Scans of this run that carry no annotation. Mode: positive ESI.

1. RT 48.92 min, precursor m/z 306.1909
54.9350:7 57.0070:6 69.0690:6 73.0431:9 84.0470:7 88.0910:68 99.0220:100 107.0830:7 111.0910:4 112.0200:4 112.9671:10 114.9190:4 118.9690:3 156.8060:3 161.9441:4 164.1340:5 201.1561:5 219.1641:3 220.0871:8 246.0570:6 264.1320:4 271.1100:3

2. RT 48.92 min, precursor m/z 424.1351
57.0110:6 88.1140:21 88.9530:10 99.0501:100 101.0910:8 102.0871:13 123.1010:5 133.1360:19 142.1211:8 154.9450:5 239.1691:9 300.2130:5 303.0820:8 322.0680:6 352.2710:7 354.0330:30 355.6530:9 367.7291:5 381.3020:5 381.9100:10 406.3370:13 407.3111:5

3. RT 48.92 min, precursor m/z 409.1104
57.0520:5 68.9511:3 71.0241:4 72.9320:3 81.0840:3 85.0661:3 88.0100:5 95.0890:4 97.0181:4 111.0381:4 124.9861:6 137.0080:3 210.8671:3 228.9491:100 230.9950:3 247.1280:6 263.0680:4 271.0010:83 305.0070:3 349.0731:11 352.3750:4 357.0431:4

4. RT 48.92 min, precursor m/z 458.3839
57.0460:7 74.0260:10 88.0860:100 89.0730:7 99.0770:9 102.1300:30 103.0080:13 139.0220:8 152.9020:20 159.0120:7 180.9000:19 184.9890:12 188.9990:9 199.2520:20 203.1490:28 284.3320:7 290.0011:7 315.1740:13 358.7320:13 379.1450:8 398.3671:8 441.2880:12

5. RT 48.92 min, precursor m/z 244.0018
54.9341:86 68.9880:6 73.0210:28 80.9900:4 83.0561:100 84.9980:3 111.9991:4 113.1220:3 121.0700:4 127.0010:3 130.0310:3 131.9440:3 135.0360:4 141.0810:4 141.9971:3 149.0860:4 159.9390:8 162.0710:3 170.0391:4 188.0601:5 216.0841:4 225.9070:3

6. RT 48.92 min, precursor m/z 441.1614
58.9710:23 59.9841:9 71.0070:4 88.0141:100 89.1240:4 98.9890:33 100.0820:13 102.0650:26 103.0501:7 115.1090:4 117.0821:6 175.0270:5 177.1021:4 242.0541:4 341.1830:10 352.8701:6 353.2041:4 355.9090:10 358.0330:4 371.9470:26 386.0140:6 399.7340:17

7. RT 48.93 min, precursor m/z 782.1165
86.0540:5 147.0880:2 184.0730:100 426.7411:3 468.6620:3 468.9720:3 510.9071:6 525.8641:8 552.9830:17 584.9661:12 599.3481:2

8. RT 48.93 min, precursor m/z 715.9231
356.6870:35 384.6720:56 384.9970:21 399.8311:31 400.8280:17 425.8020:13 426.8540:100 441.6600:22 468.8060:70 483.9400:43 495.8040:16 510.7810:50 511.1400:33 514.8651:40 521.8590:22 542.9260:29 564.0250:18 564.9960:17 578.9100:40 579.4410:13 591.9581:25 606.0460:53

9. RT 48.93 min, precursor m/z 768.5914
86.0570:4 87.8870:3 97.0571:3 102.0450:6 125.0590:2 184.0470:100 185.2180:3 341.3181:6 369.4120:4 467.4991:2 495.3670:4 552.4641:2 627.5411:14 627.8550:3 750.5650:3

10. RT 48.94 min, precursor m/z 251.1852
41.0210:7 57.0880:49 59.0311:100 59.9570:39 88.1060:14 96.0201:10 99.0100:11 100.9801:23 102.1271:64 118.1110:7 121.1140:12 149.0191:23 150.0171:13 152.0211:7 153.0181:7 191.2060:7 196.0190:45 210.1000:18 219.0461:7 224.1441:37 233.9960:15 235.1651:73

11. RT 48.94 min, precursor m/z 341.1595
54.9290:10 57.0050:35 69.0501:6 69.9660:5 71.0451:13 72.9791:100 74.0411:27 83.0660:9 85.0240:8 88.0590:12 90.9830:100 92.0571:50 99.0040:84 100.1110:24 137.0790:6 143.1710:6 240.3040:6 265.2000:7 282.1971:6 323.9450:9 325.8910:36 326.2751:12

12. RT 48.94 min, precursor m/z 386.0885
73.0260:10 74.0891:16 91.0380:12 99.0080:11 149.0600:12 166.9250:7 168.0291:8 218.9530:12 221.1780:20 222.0930:24 225.0850:40 226.0621:45 227.1000:11 228.1301:10 239.0401:10 239.9400:23 244.9290:7 262.8400:5 296.1151:11 300.1140:13 327.0431:6 357.7360:100

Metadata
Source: Homo sapiens
Acquired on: Orbitrap Eclipse
Study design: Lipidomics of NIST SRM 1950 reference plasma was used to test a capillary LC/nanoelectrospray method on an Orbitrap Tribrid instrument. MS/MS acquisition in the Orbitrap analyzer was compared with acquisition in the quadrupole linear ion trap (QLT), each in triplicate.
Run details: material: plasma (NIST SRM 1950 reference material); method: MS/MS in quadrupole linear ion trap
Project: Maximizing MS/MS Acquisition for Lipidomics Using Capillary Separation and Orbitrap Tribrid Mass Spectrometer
